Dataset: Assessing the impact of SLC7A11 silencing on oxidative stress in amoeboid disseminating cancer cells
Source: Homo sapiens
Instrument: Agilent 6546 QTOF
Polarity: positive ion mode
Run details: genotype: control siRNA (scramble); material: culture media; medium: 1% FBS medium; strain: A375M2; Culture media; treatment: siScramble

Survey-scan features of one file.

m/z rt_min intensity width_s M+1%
636.945 7.44 1.8e4 10 -
482.963 7.44 1.5e4 11 20
212.088 7.44 1.4e4 6 -
431.106 7.44 1.0e4 12 -
147.077 7.44 1.0e4 5 -
446.994 7.44 9.5e3 10 -
172.041 7.44 9.5e3 9 -
222.068 7.44 8.9e3 6 -
233.082 7.44 8.4e3 6 -
138.984 7.44 8.0e3 9 -
314.083 7.44 7.9e3 12 -
245.083 7.44 7.8e3 5 -
215.137 7.44 7.5e3 11 -
666.237 7.44 7.1e3 7 -
744.994 7.44 6.5e3 7 -
658.923 7.44 6.3e3 10 -
231.082 7.44 6.3e3 10 -
137.045 7.46 4.6e4 7 -
392.119 7.46 3.6e4 9 19
305.083 7.46 3.0e4 6 13
409.125 7.46 1.9e4 14 20
262.114 7.46 1.9e4 5 -
675.291 7.46 1.7e4 5 -
367.122 7.46 1.4e4 7 -
389.104 7.46 1.2e4 7 -
174.057 7.46 1.1e4 11 -
658.241 7.46 9.6e3 5 -
498.929 7.46 9.5e3 10 -
152.069 7.46 9.4e3 15 -
398.200 7.46 7.4e3 6 -
283.101 7.46 7.2e3 10 -
154.047 7.46 6.8e3 12 -
337.145 7.46 6.3e3 5 -
239.112 7.48 3.0e4 11 -
391.114 7.48 2.4e4 14 -
426.149 7.48 1.7e4 6 -
681.254 7.48 1.0e4 3 -
301.157 7.48 9.0e3 10 -
557.245 7.48 6.3e3 6 -
118.920 7.49 4.5e4 17 -
